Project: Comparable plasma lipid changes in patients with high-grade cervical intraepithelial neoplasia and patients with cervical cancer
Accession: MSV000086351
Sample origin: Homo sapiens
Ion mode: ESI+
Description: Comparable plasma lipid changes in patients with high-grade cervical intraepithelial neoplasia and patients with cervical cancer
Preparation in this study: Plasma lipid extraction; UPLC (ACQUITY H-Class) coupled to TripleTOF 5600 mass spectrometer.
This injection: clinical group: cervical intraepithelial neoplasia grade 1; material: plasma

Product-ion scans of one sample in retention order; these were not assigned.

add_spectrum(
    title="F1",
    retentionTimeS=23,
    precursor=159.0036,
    peaks=[
    (54.992,8),
    (55.002,8),
    (98.976,100),
    (98.978,83),
    (98.984,25),
    (99.976,4),
    (99.983,8),
    (159.003,16)
]
)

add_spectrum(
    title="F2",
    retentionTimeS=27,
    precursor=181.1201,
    peaks=[
    (54.987,5),
    (98.973,30),
    (98.977,45),
    (98.981,20),
    (140.001,100),
    (140.004,40),
    (181.118,5)
]
)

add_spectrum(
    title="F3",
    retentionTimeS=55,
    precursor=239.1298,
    peaks=[
    (89.061,54),
    (105.034,18),
    (155.042,18),
    (163.069,45),
    (163.074,72),
    (177.116,18),
    (180.979,18),
    (197.089,18),
    (197.109,18),
    (222.125,9),
    (222.203,9),
    (239.127,100)
]
)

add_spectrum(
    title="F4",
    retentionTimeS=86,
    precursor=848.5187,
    peaks=[
    (147.082,4),
    (702.812,9),
    (826.825,4),
    (830.791,4),
    (831.491,4),
    (845.841,4),
    (846.116,4),
    (848.522,100)
]
)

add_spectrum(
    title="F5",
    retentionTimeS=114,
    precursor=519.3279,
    peaks=[
    (59.064,5),
    (104.108,5),
    (184.071,5),
    (281.046,5),
    (281.074,5),
    (373.243,5),
    (395.886,5),
    (399.902,5),
    (401.075,5),
    (415.043,5),
    (456.907,5),
    (457.400,5),
    (457.889,5),
    (459.914,5),
    (460.084,5),
    (466.299,5),
    (501.312,10),
    (519.328,100)
]
)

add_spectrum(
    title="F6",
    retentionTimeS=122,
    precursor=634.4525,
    peaks=[
    (201.182,6),
    (403.237,6),
    (425.881,6),
    (443.784,6),
    (445.014,6),
    (466.983,6),
    (505.359,6),
    (506.103,6),
    (510.879,6),
    (528.890,6),
    (530.812,6),
    (540.832,6),
    (546.799,6),
    (546.836,6),
    (572.833,6),
    (617.412,14),
    (617.447,13),
    (634.450,80),
    (634.457,100)
]
)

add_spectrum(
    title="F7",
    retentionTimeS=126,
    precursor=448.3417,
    peaks=[
    (59.069,5),
    (71.102,5),
    (170.130,5),
    (176.787,5),
    (177.120,5),
    (199.143,5),
    (223.089,5),
    (301.204,5),
    (303.001,5),
    (308.188,5),
    (331.175,5),
    (341.209,5),
    (342.923,5),
    (362.905,5),
    (365.177,5),
    (448.338,100),
    (448.347,63)
]
)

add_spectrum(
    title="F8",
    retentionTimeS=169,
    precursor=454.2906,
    peaks=[
    (66.987,3),
    (313.264,34),
    (313.271,65),
    (313.281,20),
    (313.286,24),
    (436.283,7),
    (437.349,7),
    (454.290,100)
]
)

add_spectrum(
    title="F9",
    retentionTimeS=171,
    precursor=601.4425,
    peaks=[
    (519.318,18),
    (601.437,91),
    (601.448,100)
]
)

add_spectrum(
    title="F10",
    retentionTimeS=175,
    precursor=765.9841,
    peaks=[
    (518.296,14),
    (518.302,27),
    (518.309,57),
    (518.318,58),
    (518.325,61),
    (518.331,61),
    (518.341,30),
    (765.975,100),
    (765.995,89)
]
)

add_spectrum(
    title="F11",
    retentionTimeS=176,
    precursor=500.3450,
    peaks=[
    (89.058,9),
    (104.108,9),
    (184.073,18),
    (185.071,9),
    (186.074,9),
    (211.202,9),
    (279.240,9),
    (377.305,9),
    (419.412,9),
    (427.188,9),
    (432.261,9),
    (442.422,9),
    (448.158,9),
    (455.893,9),
    (465.388,9),
    (481.332,9),
    (482.337,9),
    (482.365,9),
    (483.380,9),
    (500.341,100),
    (500.347,91)
]
)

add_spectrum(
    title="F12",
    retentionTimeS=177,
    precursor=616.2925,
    peaks=[
    (104.115,5),
    (513.187,11),
    (518.302,22),
    (518.312,28),
    (518.321,17),
    (518.331,17),
    (534.297,11),
    (616.286,100),
    (616.293,67)
]
)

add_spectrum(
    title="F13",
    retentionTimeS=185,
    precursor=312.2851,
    peaks=[
    (97.071,9),
    (245.222,18),
    (263.230,14),
    (263.237,18),
    (295.254,14),
    (295.266,22),
    (295.273,14),
    (312.283,100),
    (312.288,100)
]
)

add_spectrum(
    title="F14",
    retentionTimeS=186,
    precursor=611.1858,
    peaks=[
    (221.082,4),
    (356.072,18),
    (576.489,9),
    (594.485,14),
    (611.181,77),
    (611.188,100),
    (611.195,69)
]
)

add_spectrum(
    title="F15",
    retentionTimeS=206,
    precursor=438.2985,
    peaks=[
    (239.153,16),
    (266.285,8),
    (420.283,8),
    (421.338,16),
    (421.347,27),
    (438.304,100)
]
)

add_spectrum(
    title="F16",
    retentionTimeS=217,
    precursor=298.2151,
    peaks=[
    (248.242,61),
    (256.965,100),
    (266.250,80),
    (266.255,61),
    (266.262,61),
    (280.222,20),
    (280.272,20),
    (281.138,20),
    (281.155,39),
    (281.174,20)
]
)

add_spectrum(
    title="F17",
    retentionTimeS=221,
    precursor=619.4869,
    peaks=[
    (175.145,4),
    (192.931,4),
    (249.178,4),
    (299.236,4),
    (306.939,4),
    (339.246,4),
    (443.272,4),
    (453.865,4),
    (515.895,4),
    (516.826,4),
    (518.324,4),
    (523.422,4),
    (532.264,4),
    (537.319,4),
    (537.810,4),
    (557.256,4),
    (619.482,80),
    (619.492,100)
]
)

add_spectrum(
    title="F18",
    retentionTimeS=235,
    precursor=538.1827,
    peaks=[
    (281.048,19),
    (283.027,12),
    (283.041,19),
    (480.262,12),
    (505.101,19),
    (521.116,12),
    (521.126,19),
    (538.177,100)
]
)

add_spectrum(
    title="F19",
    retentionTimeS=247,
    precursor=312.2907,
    peaks=[
    (175.140,6),
    (181.159,6),
    (245.226,10),
    (245.233,10),
    (263.227,6),
    (263.234,13),
    (263.239,13),
    (295.251,10),
    (295.260,19),
    (295.268,10),
    (312.290,100)
]
)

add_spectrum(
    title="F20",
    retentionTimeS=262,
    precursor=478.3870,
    peaks=[
    (88.114,77),
    (88.118,48),
    (371.104,6),
    (478.389,100)
]
)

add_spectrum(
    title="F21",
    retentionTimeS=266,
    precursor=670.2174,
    peaks=[
    (59.048,5),
    (59.060,17),
    (59.070,11),
    (626.210,5),
    (670.208,45),
    (670.227,100)
]
)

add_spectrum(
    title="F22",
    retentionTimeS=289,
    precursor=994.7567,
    peaks=[
    (480.854,3),
    (592.349,3),
    (725.446,3),
    (820.025,3),
    (826.893,3),
    (841.818,3),
    (848.966,3),
    (873.182,3),
    (880.772,3),
    (882.815,3),
    (891.033,3),
    (906.799,3),
    (920.800,3),
    (932.701,7),
    (994.744,100),
    (994.753,75),
    (994.766,68)
]
)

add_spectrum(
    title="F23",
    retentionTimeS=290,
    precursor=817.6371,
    peaks=[
    (133.085,4),
    (756.367,4),
    (757.599,4),
    (759.428,4),
    (762.792,4),
    (763.530,4),
    (765.589,4),
    (773.415,4),
    (799.574,8),
    (800.601,8),
    (817.629,100),
    (817.646,84)
]
)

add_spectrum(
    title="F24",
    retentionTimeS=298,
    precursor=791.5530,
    peaks=[
    (619.131,4),
    (685.849,9),
    (773.514,9),
    (791.544,100),
    (791.560,82)
]
)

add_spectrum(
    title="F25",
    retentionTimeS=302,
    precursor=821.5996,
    peaks=[
    (430.228,5),
    (760.110,5),
    (761.353,5),
    (803.827,10),
    (816.652,10),
    (821.594,58),
    (821.602,100)
]
)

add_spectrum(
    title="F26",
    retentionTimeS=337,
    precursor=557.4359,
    peaks=[
    (161.119,4),
    (548.880,8),
    (557.430,100),
    (557.437,88)
]
)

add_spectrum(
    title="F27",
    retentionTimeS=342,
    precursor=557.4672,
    peaks=[
    (57.071,24),
    (548.897,37),
    (557.464,100),
    (557.471,25)
]
)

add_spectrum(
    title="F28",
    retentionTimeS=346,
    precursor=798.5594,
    peaks=[
    (184.073,10),
    (780.518,16),
    (780.529,31),
    (780.537,63),
    (780.545,52),
    (780.557,52),
    (780.573,36),
    (798.553,68),
    (798.565,100)
]
)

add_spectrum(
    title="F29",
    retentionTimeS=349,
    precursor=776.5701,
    peaks=[
    (758.533,8),
    (758.541,21),
    (758.549,58),
    (758.572,29),
    (758.584,17),
    (776.563,100),
    (776.574,46)
]
)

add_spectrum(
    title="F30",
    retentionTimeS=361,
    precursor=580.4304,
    peaks=[
    (59.068,4),
    (521.154,4),
    (580.424,100),
    (580.437,70)
]
)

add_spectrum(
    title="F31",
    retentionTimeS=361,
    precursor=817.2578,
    peaks=[
    (59.060,11),
    (817.247,99),
    (817.267,100)
]
)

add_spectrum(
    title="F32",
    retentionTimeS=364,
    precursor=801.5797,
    peaks=[
    (184.071,10),
    (612.851,5),
    (739.812,10),
    (783.551,25),
    (783.567,25),
    (783.578,20),
    (783.590,15),
    (801.581,100)
]
)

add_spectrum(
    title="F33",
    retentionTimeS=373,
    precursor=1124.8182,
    peaks=[
    (265.166,4),
    (1093.905,9),
    (1124.808,95),
    (1124.827,100)
]
)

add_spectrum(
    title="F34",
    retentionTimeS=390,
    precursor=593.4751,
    peaks=[
    (104.106,5),
    (584.928,10),
    (593.474,100),
    (593.481,78)
]
)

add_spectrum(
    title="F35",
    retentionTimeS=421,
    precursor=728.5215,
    peaks=[
    (265.180,10),
    (728.512,89),
    (728.531,100)
]
)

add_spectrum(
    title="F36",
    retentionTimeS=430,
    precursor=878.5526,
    peaks=[
    (178.128,12),
    (804.524,24),
    (878.549,88),
    (878.557,100)
]
)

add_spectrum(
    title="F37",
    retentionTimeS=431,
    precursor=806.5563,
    peaks=[
    (174.115,3),
    (184.075,7),
    (692.740,3),
    (702.162,3),
    (703.094,3),
    (715.013,3),
    (804.071,7),
    (806.557,100)
]
)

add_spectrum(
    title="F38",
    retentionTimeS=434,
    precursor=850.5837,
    peaks=[
    (508.468,5),
    (832.560,17),
    (850.587,67),
    (850.595,100)
]
)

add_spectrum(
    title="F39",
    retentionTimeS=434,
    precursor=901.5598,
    peaks=[
    (623.505,17),
    (624.486,28),
    (624.497,28),
    (624.504,50),
    (624.511,50),
    (624.525,28),
    (884.506,22),
    (884.518,28),
    (884.539,44),
    (901.551,100),
    (901.572,84)
]
)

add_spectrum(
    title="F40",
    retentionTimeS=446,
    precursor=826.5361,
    peaks=[
    (549.460,6),
    (549.477,15),
    (549.483,21),
    (549.490,12),
    (549.500,9),
    (809.497,9),
    (809.541,9),
    (826.526,100),
    (826.534,81),
    (826.546,50)
]
)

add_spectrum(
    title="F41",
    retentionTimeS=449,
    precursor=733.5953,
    peaks=[
    (675.509,24),
    (675.520,65),
    (675.528,100),
    (675.539,92),
    (675.546,83),
    (675.557,39),
    (675.564,41),
    (675.572,12),
    (733.589,38),
    (733.597,35),
    (733.604,38)
]
)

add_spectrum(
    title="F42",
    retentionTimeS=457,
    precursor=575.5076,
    peaks=[
    (59.073,4),
    (473.882,4),
    (490.811,4),
    (492.290,4),
    (518.135,4),
    (519.371,4),
    (523.223,4),
    (531.881,4),
    (540.922,4),
    (544.239,4),
    (575.508,100)
]
)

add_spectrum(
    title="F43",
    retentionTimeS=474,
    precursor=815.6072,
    peaks=[
    (756.584,10),
    (757.533,31),
    (757.541,31),
    (757.552,42),
    (757.564,100),
    (757.583,31),
    (798.563,10),
    (815.598,74),
    (815.610,90),
    (815.618,53)
]
)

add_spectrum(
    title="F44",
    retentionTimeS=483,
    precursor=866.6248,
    peaks=[
    (807.593,7),
    (808.541,19),
    (808.557,26),
    (808.565,30),
    (808.573,42),
    (808.581,26),
    (808.594,26),
    (808.606,15),
    (866.617,100),
    (866.634,65)
]
)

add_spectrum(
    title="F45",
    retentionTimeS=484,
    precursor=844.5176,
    peaks=[
    (249.152,5),
    (756.562,10),
    (757.530,10),
    (757.558,21),
    (844.512,32),
    (844.521,100),
    (844.529,42)
]
)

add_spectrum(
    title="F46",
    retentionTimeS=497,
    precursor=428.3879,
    peaks=[
    (59.063,4),
    (88.111,9),
    (428.387,72),
    (428.392,100)
]
)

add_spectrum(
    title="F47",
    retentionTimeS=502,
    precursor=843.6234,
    peaks=[
    (756.536,16),
    (784.569,16),
    (785.551,21),
    (785.567,58),
    (785.579,69),
    (785.602,37),
    (843.622,100),
    (843.635,79)
]
)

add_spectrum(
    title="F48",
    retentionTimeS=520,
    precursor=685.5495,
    peaks=[
    (570.526,14),
    (570.539,47),
    (570.546,35),
    (570.560,35),
    (570.573,12),
    (668.505,12),
    (668.527,8),
    (685.544,100),
    (685.555,65)
]
)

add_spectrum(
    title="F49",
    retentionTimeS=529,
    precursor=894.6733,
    peaks=[
    (806.562,17),
    (807.525,21),
    (807.545,54),
    (807.561,100),
    (807.578,95),
    (807.602,25),
    (807.614,21),
    (836.586,12),
    (894.663,29),
    (894.671,29),
    (894.684,21)
]
)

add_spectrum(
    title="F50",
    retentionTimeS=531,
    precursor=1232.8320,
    peaks=[
    (627.548,5),
    (628.515,9),
    (628.565,9),
    (828.534,9),
    (829.559,9),
    (1232.820,90),
    (1232.835,100),
    (1232.845,62)
]
)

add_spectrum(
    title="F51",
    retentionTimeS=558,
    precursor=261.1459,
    peaks=[
    (83.097,100),
    (107.072,100),
    (127.086,100),
    (157.028,100),
    (160.034,100),
    (163.154,100),
    (185.122,100),
    (200.960,100),
    (200.972,100),
    (201.072,100),
    (219.085,100),
    (243.056,100),
    (243.096,100),
    (244.219,100)
]
)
